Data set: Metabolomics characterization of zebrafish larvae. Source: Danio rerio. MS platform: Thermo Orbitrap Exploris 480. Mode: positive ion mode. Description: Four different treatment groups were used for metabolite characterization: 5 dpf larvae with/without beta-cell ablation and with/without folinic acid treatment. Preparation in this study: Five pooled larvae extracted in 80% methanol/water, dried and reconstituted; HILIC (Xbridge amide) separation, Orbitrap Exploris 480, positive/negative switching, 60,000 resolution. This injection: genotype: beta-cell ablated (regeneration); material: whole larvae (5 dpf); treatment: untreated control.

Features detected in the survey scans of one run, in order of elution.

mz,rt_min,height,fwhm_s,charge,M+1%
316.065,4.06,1.3e5,16,-,-
420.405,4.06,1.1e5,23,-,-
736.528,4.06,1.1e5,16,1,50
403.378,4.06,1.1e5,24,-,-
253.076,4.06,7.2e4,18,-,-
224.057,4.08,1.9e5,53,-,-
169.043,4.10,7.5e5,18,1,7
302.086,4.10,1.3e5,15,-,-
252.109,4.10,1.1e5,29,-,-
243.134,4.10,1.1e5,16,-,-
97.731,4.10,9.0e4,10,-,-
752.522,4.13,4.0e5,23,1,48
512.372,4.13,3.9e5,7,1,28
202.180,4.13,1.9e5,31,-,-
784.549,4.13,1.4e5,28,-,-
853.605,4.13,1.3e5,12,-,-
364.100,4.13,1.1e5,23,-,-
82.053,4.14,4.0e5,24,-,-
194.097,4.14,2.1e5,23,-,-
92.948,4.14,1.0e5,6,-,-
197.096,4.16,1.2e5,25,-,-
858.505,4.22,1.0e5,15,1,58
98.071,4.23,6.5e5,3,-,-
358.113,4.25,2.1e5,30,-,-
424.145,4.25,7.7e4,35,-,-
97.620,4.26,5.1e5,27,-,-
97.731,4.26,2.7e5,27,-,-
261.127,4.26,2.5e5,51,-,-
92.948,4.26,1.8e5,11,-,-
786.507,4.26,1.8e5,23,1,46
702.214,4.26,1.7e5,22,1,60
407.119,4.26,1.6e5,23,-,-
676.547,4.26,1.5e5,24,1,24
867.573,4.26,1.3e5,23,-,-
562.845,4.26,9.0e4,5,-,-
785.553,4.26,7.7e4,31,-,-
149.080,4.26,7.2e4,12,-,-
97.618,4.28,1.1e5,23,-,-
866.570,4.29,2.2e5,27,-,-
878.683,4.29,9.7e4,10,1,54
